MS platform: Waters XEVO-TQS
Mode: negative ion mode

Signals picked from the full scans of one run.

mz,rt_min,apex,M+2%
160.257,2.41,3.0e6,-
215.072,2.41,3.0e6,-
114.662,2.41,3.0e6,-
219.042,2.41,2.9e6,-
332.698,2.41,2.9e6,-
212.959,2.41,2.8e6,-
187.857,2.41,2.7e6,-
207.388,2.41,2.7e6,-
332.762,2.41,2.7e6,-
296.970,2.41,2.6e6,-
94.425,2.41,2.6e6,-
116.967,2.41,2.6e6,-
206.684,2.41,2.5e6,-
116.775,2.41,2.5e6,-
332.378,2.41,2.4e6,-
230.248,2.41,2.4e6,-
223.781,2.41,2.3e6,-
169.287,2.41,2.2e6,-
189.522,2.41,2.2e6,-
168.646,2.41,2.2e6,-
116.711,2.41,2.0e6,-
115.238,2.41,1.9e6,-
125.676,2.41,1.8e6,-
187.217,2.41,1.7e6,-
212.447,2.41,1.7e6,-
325.655,2.41,1.6e6,-
136.243,2.45,1.0e7,-
235.115,2.45,6.7e6,-
206.043,2.45,6.5e6,-
60.994,2.45,6.5e6,-
61.058,2.45,6.2e6,-
205.915,2.45,6.0e6,-
61.315,2.45,4.8e6,-
134.578,2.45,4.7e6,-
161.538,2.45,4.2e6,-
325.207,2.45,4.1e6,-
160.129,2.45,4.1e6,-
161.858,2.45,4.0e6,-
94.489,2.45,3.9e6,-
161.666,2.45,3.4e6,-
135.218,2.45,3.2e6,-
212.639,2.45,3.2e6,-
310.864,2.45,3.0e6,-
116.839,2.45,2.7e6,-
136.947,2.45,2.7e6,-
223.909,2.45,2.7e6,-
216.737,2.45,2.7e6,-
236.459,2.45,2.6e6,-
332.826,2.45,2.3e6,-
334.683,2.45,2.2e6,-
332.954,2.45,2.2e6,-
173.321,2.45,2.2e6,-
330.329,2.45,2.1e6,-
314.386,2.45,1.8e6,-
96.922,2.45,1.5e6,-
234.795,2.48,8.7e6,-
234.731,2.48,7.0e6,-
205.787,2.48,5.7e6,-
205.595,2.48,5.1e6,-
236.780,2.48,5.1e6,-
230.888,2.48,4.9e6,-
230.632,2.48,4.5e6,-
230.953,2.48,4.3e6,-
236.651,2.48,4.2e6,-
219.170,2.48,3.6e6,-
231.145,2.48,3.4e6,-
223.525,2.48,3.4e6,-
223.653,2.48,2.7e6,-
294.664,2.48,2.4e6,-
335.003,2.48,2.3e6,-
218.914,2.48,1.9e6,-
236.972,2.51,3.0e6,-
187.921,2.51,2.6e6,-
114.598,2.51,2.5e6,-
187.601,2.51,2.0e6,-
223.461,2.51,1.9e6,-
212.511,2.51,1.8e6,-
330.777,2.55,1.8e6,-
337.052,2.55,1.6e6,-
297.098,2.55,1.3e6,-
189.778,2.58,2.7e6,-
205.275,2.58,2.1e6,-
114.854,2.62,2.4e6,-
223.845,2.62,2.1e6,-
335.067,2.62,2.1e6,-
219.298,2.62,2.1e6,-
154.878,2.62,1.7e6,-
230.440,2.65,4.2e6,-
236.331,2.65,3.3e6,-
172.424,2.65,2.4e6,-
189.970,2.65,2.3e6,-
294.472,2.65,2.0e6,-
205.339,2.68,4.0e6,-
189.906,2.68,2.7e6,-
223.589,2.68,2.5e6,-
310.672,2.68,2.1e6,-
294.985,2.68,1.8e6,-
232.169,2.68,1.8e6,-
134.322,2.68,1.6e6,-
255.157,2.68,1.4e6,-
320.981,2.72,8.4e6,-
320.917,2.72,7.9e6,-
321.173,2.72,6.8e6,-
320.725,2.72,6.7e6,-
320.661,2.72,6.7e6,-
320.853,2.72,6.6e6,-
320.789,2.72,6.0e6,-
321.237,2.72,5.4e6,-
320.597,2.72,5.2e6,-
233.770,2.72,1.6e6,-
213.087,2.72,1.5e6,-
321.045,2.75,9.9e6,-
203.290,2.75,2.0e6,-
221.796,2.75,1.9e6,-
311.440,2.75,1.8e6,-
292.808,2.75,1.8e6,-
114.982,2.75,1.6e6,-
155.006,2.75,1.5e6,-
146.809,2.79,3.8e6,-
146.745,2.79,3.4e6,-
147.001,2.79,3.1e6,-
224.101,2.79,2.5e6,-
117.159,2.79,1.9e6,-
292.680,2.79,1.5e6,-
292.615,2.79,1.2e6,-
237.164,2.82,2.6e6,-
314.066,2.82,1.7e6,-
216.609,2.82,1.7e6,-
236.267,2.82,1.6e6,-
233.322,2.82,1.6e6,-
276.736,2.82,1.1e6,-
235.243,2.85,2.2e6,-
294.921,2.85,1.8e6,-
136.755,2.85,1.7e6,-
123.499,2.85,1.4e6,-
297.034,2.89,2.8e6,-
310.864,2.89,2.4e6,-
297.290,2.89,2.3e6,-
116.839,2.89,2.1e6,-
96.602,2.89,1.8e6,-
187.537,2.89,1.7e6,-
124.075,2.89,1.6e6,-
293.064,2.89,1.5e6,-
187.601,2.89,1.5e6,-
61.955,2.92,1.0e7,-
135.539,2.92,8.8e6,-
61.122,2.92,8.8e6,-
61.763,2.92,8.5e6,-
60.738,2.92,8.3e6,-
61.507,2.92,7.7e6,-
60.674,2.92,7.3e6,-
203.738,2.92,5.7e6,-
203.610,2.92,5.7e6,-
204.186,2.92,5.4e6,-
203.546,2.92,5.1e6,-
204.122,2.92,5.0e6,-
133.041,2.92,4.3e6,-
203.482,2.92,4.2e6,-
204.058,2.92,3.9e6,-
206.171,2.92,3.8e6,-
134.450,2.92,3.4e6,-
134.386,2.92,3.4e6,-
137.075,2.92,2.9e6,-
208.156,2.92,2.7e6,-
325.591,2.92,2.5e6,-
312.529,2.92,2.2e6,-
313.745,2.92,2.2e6,-
296.777,2.92,2.1e6,-
123.819,2.92,2.0e6,-
214.368,2.92,1.9e6,-
314.130,2.92,1.7e6,-
173.385,2.92,1.5e6,-
336.924,2.92,1.5e6,-
162.242,2.92,1.4e6,-
60.802,2.96,1.1e7,-
62.083,2.96,1.1e7,-
60.866,2.96,1.1e7,-
61.827,2.96,1.1e7,-
61.891,2.96,1.0e7,-
62.019,2.96,1.0e7,-
60.994,2.96,9.9e6,-
62.147,2.96,9.6e6,-
60.930,2.96,8.9e6,-
61.251,2.96,8.1e6,-
61.058,2.96,7.6e6,-
136.371,2.96,7.5e6,-
62.211,2.96,7.4e6,-
62.275,2.96,6.4e6,-
60.546,2.96,6.1e6,-
173.257,2.96,4.6e6,-
173.193,2.96,4.2e6,-
135.154,2.96,4.1e6,-
95.257,2.96,4.1e6,-
134.962,2.96,4.1e6,-
132.529,2.96,3.8e6,-
133.105,2.96,3.8e6,-
61.379,2.96,3.6e6,-
135.346,2.96,3.5e6,-
311.120,2.96,2.7e6,-
133.233,2.96,2.3e6,-
